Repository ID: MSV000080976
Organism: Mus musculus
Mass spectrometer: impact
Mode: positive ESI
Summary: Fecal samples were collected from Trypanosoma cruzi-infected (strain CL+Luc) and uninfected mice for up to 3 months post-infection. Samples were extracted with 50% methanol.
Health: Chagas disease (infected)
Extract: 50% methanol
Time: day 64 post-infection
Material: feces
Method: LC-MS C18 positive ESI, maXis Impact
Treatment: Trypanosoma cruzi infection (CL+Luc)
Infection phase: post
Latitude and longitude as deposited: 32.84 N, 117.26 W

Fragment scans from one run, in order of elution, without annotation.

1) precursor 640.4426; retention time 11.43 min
strong (>30%): 117.096 351.232 389.252 402.262 409.266 418.256 447.288 467.314 476.296 496.332 505.320 518.339 525.352 534.334 554.367 576.399 621.416 637.430

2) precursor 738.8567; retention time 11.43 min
strong (>30%): 117.095 175.136 431.283 433.280 447.293 467.313 720.828 721.164 735.499 735.836 736.172
medium (5-30%): 99.085 375.240 438.292 460.304 491.319 679.458 736.496

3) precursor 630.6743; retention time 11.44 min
strong (>30%): 630.676
medium (5-30%): 226.953 496.330
weak (<5%): 117.096 158.970 389.251 409.270 431.279 438.795 447.297 460.298 467.311 483.805 505.333 541.345 554.879 606.404 629.100

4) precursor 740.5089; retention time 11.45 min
strong (>30%): 740.508
medium (5-30%): 438.289 460.304 467.312 489.325 737.500
weak (<5%): 117.096 389.252 402.264 409.269 431.281 447.293 496.332 518.345 525.353 720.827 721.161 721.494

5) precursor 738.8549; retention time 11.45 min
strong (>30%): 117.095 389.252 431.281 438.288 460.300 467.312 489.324 491.320 496.331 525.355 665.444 720.828 721.162 723.486 735.498 735.839 736.167 736.491

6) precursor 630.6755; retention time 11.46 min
strong (>30%): 630.672
medium (5-30%): 409.268
weak (<5%): 115.078 117.097 226.955 380.253 425.265 431.283 438.289 438.792 447.294 467.308 489.334 525.347 525.854 547.367 554.373 628.408

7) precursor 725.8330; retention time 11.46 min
strong (>30%): 706.152 706.486 706.822 725.834
medium (5-30%): 380.247 389.253 409.268 438.293 438.792 447.295 467.310 496.333 505.335 525.353 563.377 621.417 707.156 722.167

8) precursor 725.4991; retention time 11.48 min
strong (>30%): 706.151 706.487 725.497
medium (5-30%): 117.095 380.248 389.253 409.268 438.290 447.293 467.310 496.332 563.375 621.419 679.458 706.822 707.154 721.827 722.163

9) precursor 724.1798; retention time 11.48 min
strong (>30%): 706.152 706.485 720.827 721.161 721.495 721.831
medium (5-30%): 117.096 389.254 409.269 438.290 447.294 467.311 496.334 505.333 621.419 679.461 706.821 722.163

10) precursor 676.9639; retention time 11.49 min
strong (>30%): 115.079 117.094 157.125 175.139 431.275 447.290 453.297 489.318 525.350 584.388 593.381 621.413 656.447 673.943 674.456 674.699 674.949 675.453

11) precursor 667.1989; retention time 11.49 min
strong (>30%): 667.197
medium (5-30%): 475.309 511.339 525.349 562.374 569.374 591.399 663.697 663.942 664.193
weak (<5%): 99.086 117.096 158.968 226.954 446.289 468.303 533.349 540.359

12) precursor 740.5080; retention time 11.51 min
strong (>30%): 740.508
medium (5-30%): 467.309
weak (<5%): 117.095 389.253 402.261 409.268 431.282 438.289 447.293 460.303 489.322 496.332 505.334 518.344 525.351 679.460 723.483 737.500

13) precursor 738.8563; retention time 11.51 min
strong (>30%): 117.095 402.260 409.269 431.282 433.278 438.289 447.292 460.301 489.322 496.331 563.374 607.402 621.415 665.441 679.461 723.485 736.741 736.989

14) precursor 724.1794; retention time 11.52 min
strong (>30%): 117.096 389.251 409.270 438.289 447.292 467.309 496.331 505.334 563.374 621.418 679.460 706.152 706.483 720.828 721.161 721.495
medium (5-30%): 525.352 721.826

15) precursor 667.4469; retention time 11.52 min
strong (>30%): 667.447
medium (5-30%): 133.088 175.135 226.955 395.251 439.282 453.295 475.302 555.367 663.944
weak (<5%): 87.050 417.266 446.288 447.290 468.303 540.353 620.417 664.441

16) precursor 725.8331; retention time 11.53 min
strong (>30%): 725.832
medium (5-30%): 380.247 389.252 409.268 438.290 447.293 467.310 496.331 505.334 525.351 563.374 621.417 679.458 706.153 706.484
weak (<5%): 117.095 496.833 554.373

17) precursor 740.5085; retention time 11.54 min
strong (>30%): 740.508
medium (5-30%): 460.303 467.311
weak (<5%): 117.095 402.260 409.270 431.280 433.277 438.290 447.294 489.323 496.329 505.336 518.345 621.418 665.444 679.458 737.502

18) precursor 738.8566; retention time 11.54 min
strong (>30%): 117.095 409.269 431.281 433.278 438.289 447.292 460.302 467.312 489.323 491.319 496.332 505.336 518.344 621.418 679.458 723.485 736.743 736.991

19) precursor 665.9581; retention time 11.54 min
strong (>30%): 115.081 157.127 226.954 388.249 409.269 460.297 468.303 475.301 482.315 489.321 504.330 511.341 554.372 554.867 663.438 663.694 663.944 665.956

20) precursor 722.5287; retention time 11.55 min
strong (>30%): 117.095 175.137 380.247 389.252 409.270 438.289 447.294 467.310 467.814 496.332 496.832 505.337 525.352 554.375 563.375 621.418 679.461 720.826

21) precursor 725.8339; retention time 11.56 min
strong (>30%): 725.834
medium (5-30%): 409.268 438.290 447.294 467.311 496.330 505.336 525.352 563.376 621.418 679.460
weak (<5%): 117.095 380.249 389.253 438.793 467.813 496.833 554.374

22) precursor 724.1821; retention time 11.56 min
strong (>30%): 117.096 175.137 380.249 389.254 409.270 438.290 447.294 467.312 467.811 496.332 496.834 505.335 525.353 563.377 621.420 679.460 720.828 721.165

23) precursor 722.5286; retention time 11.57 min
strong (>30%): 117.095 175.137 380.249 389.253 409.268 438.291 438.792 447.294 467.311 467.812 496.331 496.834 505.335 525.352 554.375 563.378 621.418 679.462

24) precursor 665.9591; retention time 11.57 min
strong (>30%): 87.051 117.096 158.968 226.955 233.179 395.251 417.270 431.284 447.291 467.307 482.315 504.330 525.353 577.376 663.436 663.694 663.942 665.957

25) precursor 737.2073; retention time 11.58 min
strong (>30%): 117.096 175.136 389.254 402.262 409.269 431.281 433.278 438.291 447.295 460.303 467.313 489.323 496.332 505.338 518.344 547.365 621.419 723.489

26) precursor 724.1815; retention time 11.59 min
strong (>30%): 117.096 175.137 380.248 389.253 409.269 438.290 438.792 447.294 467.311 467.813 496.332 496.833 505.336 525.352 554.374 563.378 621.418 679.461

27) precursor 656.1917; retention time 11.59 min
strong (>30%): 656.191
medium (5-30%): 511.339
weak (<5%): 99.085 117.096 133.090 409.268 424.276 431.282 439.280 447.298 475.307 482.319 504.328 525.354 540.357 569.382 652.937 653.199

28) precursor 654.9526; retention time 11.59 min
strong (>30%): 117.096 417.267 419.265 424.273 439.291 447.292 460.302 461.298 496.332 511.340 533.342 540.351 540.862 548.360 651.423 652.436 652.680 652.937

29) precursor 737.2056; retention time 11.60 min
strong (>30%): 117.096 373.242 402.261 409.270 431.281 431.786 433.279 438.290 447.294 460.303 467.312 489.324 496.333 505.337 518.343 621.418 665.442 723.487

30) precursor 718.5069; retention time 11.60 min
strong (>30%): 117.095 157.126 175.136 233.177 380.248 389.253 409.271 438.291 447.294 467.312 496.333 505.336 525.352 554.372 563.378 621.420 679.460 714.981

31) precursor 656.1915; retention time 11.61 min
strong (>30%): 656.191
medium (5-30%): 482.320
weak (<5%): 151.089 359.220 417.264 424.273 447.289 467.304 496.324 505.326 511.339 518.348 519.335 525.344 525.853 540.362 651.426 652.941

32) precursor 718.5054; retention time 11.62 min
strong (>30%): 117.096 175.136 233.178 351.227 380.249 389.254 409.270 438.290 447.295 467.311 496.331 505.334 525.353 554.375 563.378 621.419 679.462 714.980

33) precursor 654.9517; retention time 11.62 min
strong (>30%): 117.096 157.127 380.249 402.258 438.288 439.279 453.293 460.307 467.305 505.337 511.337 518.348 540.366 548.350 563.367 652.435 652.689 652.942

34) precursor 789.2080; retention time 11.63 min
strong (>30%): 789.208
medium (5-30%): 417.268 740.511
weak (<5%): 117.095 175.136 388.243 409.273 438.288 446.288 447.294 467.310 475.308 504.328 533.351 562.369 725.833 737.502 740.173

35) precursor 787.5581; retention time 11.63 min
strong (>30%): 117.096 157.127 175.137 417.265 438.288 446.286 447.291 467.313 475.307 496.334 504.331 525.351 562.368 740.173 740.507 753.492 784.197 784.530

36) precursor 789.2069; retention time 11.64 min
strong (>30%): 789.208
weak (<5%): 117.095 389.253 405.248 417.267 438.291 446.287 447.295 467.312 475.310 496.330 504.327 533.354 725.837 737.500 740.177 740.515 753.497

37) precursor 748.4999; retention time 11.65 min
strong (>30%): 725.498 725.834 726.168 726.505
medium (5-30%): 726.836 744.840 745.173
weak (<5%): 115.081 117.096 505.340 679.467 725.942 727.174 727.505 745.513 745.838 746.171 748.496

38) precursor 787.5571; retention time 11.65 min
strong (>30%): 117.096 157.127 175.138 388.244 409.269 438.294 446.290 447.293 475.312 504.327 533.351 563.373 591.397 621.415 679.459 725.500 740.176 740.507

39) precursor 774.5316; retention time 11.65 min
strong (>30%): 774.533
medium (5-30%): 447.297 453.295 467.313 725.496 725.835 726.167
weak (<5%): 395.253 409.269 424.277 438.292 482.314 482.817 496.331 540.361 679.459 726.504 737.503

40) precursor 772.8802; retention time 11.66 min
strong (>30%): 117.095 438.292 453.297 496.332 725.497 725.838 726.163 769.522 769.861
medium (5-30%): 175.137 389.254 395.254 409.271 467.308 505.335 726.498 770.197 770.526

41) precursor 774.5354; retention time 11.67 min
strong (>30%): 774.536
medium (5-30%): 453.298 467.313 540.359 725.502 725.836 726.171
weak (<5%): 117.095 380.251 395.257 424.277 447.294 482.318 511.337 569.381 621.422 726.506 737.509

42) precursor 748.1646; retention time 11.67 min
strong (>30%): 725.503 725.836 726.172 726.506
medium (5-30%): 726.839 744.504 744.843 745.181 745.513
weak (<5%): 703.728 725.374 725.601 726.777 727.180 727.506 745.851 746.181 746.510

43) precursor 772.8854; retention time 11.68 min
strong (>30%): 117.096 175.136 424.275 453.298 467.314 482.318 496.331 540.362 725.499 725.837 726.173 726.509
medium (5-30%): 395.256 419.266 438.289 511.341 525.353 569.380

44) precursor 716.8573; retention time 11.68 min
strong (>30%): 117.096 175.137 389.255 409.273 438.291 447.296 467.313 496.333 505.338 525.355 621.422 714.479 714.729 714.981 715.232
medium (5-30%): 233.178 467.816 563.377

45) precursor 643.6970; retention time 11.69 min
strong (>30%): 409.266 431.292 433.278 438.293 446.790 460.309 460.804 467.313 482.321 489.326 526.351 554.377 555.858 640.414 640.917 641.426 641.681 641.931

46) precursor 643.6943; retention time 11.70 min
strong (>30%): 438.287 475.311 489.323 496.338 640.412 640.917 641.417 641.932
medium (5-30%): 367.228 431.282 447.294 460.301 467.311 483.312 496.837 511.336 525.360 584.390

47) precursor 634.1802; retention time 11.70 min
strong (>30%): 634.178
medium (5-30%): 158.968 226.955 475.311 630.671 630.930 631.401
weak (<5%): 90.983 117.097 389.255 431.274 460.307 496.844 504.330 554.879 563.379 591.394 632.413

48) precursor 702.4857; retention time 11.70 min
strong (>30%): 175.136 226.954 409.272 438.292 446.292 447.297 467.310 512.329 533.348 548.358 554.378 563.372 698.958 699.466 699.966 700.218 700.470 700.722

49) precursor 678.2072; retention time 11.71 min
strong (>30%): 678.206
medium (5-30%): 117.095 186.128 409.266 438.288 467.311 489.321 491.318 496.336 496.837 504.327 505.332 525.352 612.421 613.400 636.406 659.195 675.453

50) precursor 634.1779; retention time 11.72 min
strong (>30%): 634.178
medium (5-30%): 158.968 226.955 631.405 632.411
weak (<5%): 90.981 409.271 409.777 467.307 519.338 525.853 526.343 533.354 547.352 577.370 621.415 630.670 630.920

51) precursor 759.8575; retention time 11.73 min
strong (>30%): 759.858
medium (5-30%): 438.291 467.310 740.176 740.514 740.846
weak (<5%): 117.096 157.127 175.137 380.246 409.267 433.279 460.297 489.323 496.328 505.333 518.345 737.504

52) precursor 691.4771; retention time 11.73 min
strong (>30%): 117.096 447.284 468.313 688.960 689.210 689.456 689.716
medium (5-30%): 133.090 175.135 226.952 233.178 417.267 424.271 497.326 584.383 678.456 688.469 689.967

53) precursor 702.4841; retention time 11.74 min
strong (>30%): 99.085 117.095 133.090 158.970 175.135 226.955 389.248 438.294 505.336 518.346 577.378 679.452 681.959 698.962 699.458 699.961 700.217 700.471

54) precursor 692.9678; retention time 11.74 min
strong (>30%): 692.966
medium (5-30%): 117.095 233.178 410.263 417.267 475.308 483.309 490.318 496.331 504.330 555.366 570.363 584.379 689.211 689.464 689.712 689.965 691.456

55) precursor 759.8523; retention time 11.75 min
strong (>30%): 759.854
medium (5-30%): 117.095 402.259 431.280 438.288 489.320 740.174 740.509
weak (<5%): 175.138 447.292 460.307 467.308 496.333 505.332 525.351 554.370 679.462 737.503

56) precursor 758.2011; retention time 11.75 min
strong (>30%): 99.086 117.094 175.136 409.269 431.280 433.273 447.294 460.300 489.321 563.378 621.416 665.446 679.461 737.498 740.508 754.848 755.184 755.514

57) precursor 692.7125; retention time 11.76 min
strong (>30%): 692.714
medium (5-30%): 175.136 461.289 678.457 689.213 689.452 689.708
weak (<5%): 87.049 89.064 226.954 380.246 438.287 446.290 468.302 482.308 496.332 526.341 621.407

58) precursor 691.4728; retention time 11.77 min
strong (>30%): 117.096 157.125 226.953 409.266 417.262 424.270 475.314 497.320 526.340 554.375 584.380 656.437 670.954 678.453 688.954 689.204 689.451 689.713

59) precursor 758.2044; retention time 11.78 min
strong (>30%): 402.260 431.283 438.290 447.295 460.305 467.308 489.322 491.319 496.330 518.345 525.356 665.444 679.463 737.504 740.508 755.184 755.521 756.507

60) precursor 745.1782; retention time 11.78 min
strong (>30%): 725.498 725.833 745.180
medium (5-30%): 117.095 380.248 389.253 409.269 438.288 438.789 447.294 467.308 496.331 525.352 679.458 726.166 726.501 737.501 741.509

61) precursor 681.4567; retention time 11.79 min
strong (>30%): 681.457
medium (5-30%): 432.269 446.282 475.312 497.322 533.343 667.430 677.953 678.200 678.451 678.702 678.955 679.453
weak (<5%): 403.243 526.344 555.357 584.375 606.401

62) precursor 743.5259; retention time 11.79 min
strong (>30%): 725.499 725.834 740.173 740.507 740.843 741.177
medium (5-30%): 389.253 409.266 438.291 447.292 467.312 505.333 525.352 621.420 679.458 726.164 737.498 741.509

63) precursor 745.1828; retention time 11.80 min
strong (>30%): 745.183
medium (5-30%): 380.249 389.253 409.270 438.293 447.295 467.312 496.334 525.352 679.462 725.501 725.834 726.168 726.505 737.503
weak (<5%): 467.814 505.336 563.379

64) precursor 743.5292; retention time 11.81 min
strong (>30%): 725.499 725.835 740.177 740.509 740.844 741.179
medium (5-30%): 380.248 409.269 438.292 447.297 467.310 496.332 505.337 525.354 563.378 679.463 726.170 737.503

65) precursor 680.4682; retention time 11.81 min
strong (>30%): 677.410 677.953 678.209 678.415 678.451 678.708
medium (5-30%): 115.080 117.097 417.265 424.276 439.279 453.294 489.323 496.327 511.333 525.353 677.705 678.962

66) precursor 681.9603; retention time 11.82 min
strong (>30%): 681.960
medium (5-30%): 133.091 177.115 233.180 395.256 425.269 432.273 475.310 482.318 497.324 504.328 511.334 519.331 540.353 678.455 679.450
weak (<5%): 410.254 678.714

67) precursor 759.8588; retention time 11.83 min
strong (>30%): 759.859
weak (<5%): 117.095 373.241 389.253 402.262 409.270 431.284 438.288 447.296 460.304 467.311 489.326 496.334 518.345 525.354 547.365 679.464 737.505

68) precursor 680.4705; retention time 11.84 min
strong (>30%): 677.409 677.958 678.207 678.454 678.705
medium (5-30%): 115.081 117.096 388.250 410.265 467.316 469.292 475.299 482.324 496.339 497.323 533.356 554.369 678.960

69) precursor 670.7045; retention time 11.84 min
strong (>30%): 670.702
medium (5-30%): 667.197 667.451 667.697 667.943
weak (<5%): 87.050 388.245 391.229 395.259 410.264 468.311 475.305 482.313 519.334 540.361 569.381 591.394 651.430

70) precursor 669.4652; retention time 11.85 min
strong (>30%): 666.215 666.454 666.949 667.197 667.451 667.702
medium (5-30%): 90.982 115.081 158.970 226.955 446.291 447.293 475.310 533.352 655.941 665.954 666.708 667.790

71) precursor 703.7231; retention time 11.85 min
strong (>30%): 703.723
medium (5-30%): 117.095 158.968 175.140 226.955 380.251 389.254 409.269 438.286 453.297 467.315 467.821 496.338 547.373 583.892 621.417 671.448 679.462

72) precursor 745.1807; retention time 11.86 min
strong (>30%): 745.181
medium (5-30%): 409.270 438.290 447.294 467.311 496.332 525.352 737.501
weak (<5%): 117.095 380.247 496.832 505.335 554.375 563.378 621.419 679.461 725.498 725.831

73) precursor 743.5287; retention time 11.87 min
strong (>30%): 175.137 380.249 389.254 409.270 409.772 438.290 447.294 467.311 467.813 496.332 496.834 505.335 525.352 563.377 621.419 679.459 737.506 740.506

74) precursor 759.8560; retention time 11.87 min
strong (>30%): 759.857
weak (<5%): 117.096 380.249 402.261 409.268 431.282 433.278 438.289 447.295 460.304 467.312 489.322 496.331 518.346 547.366 665.441 723.489 737.505
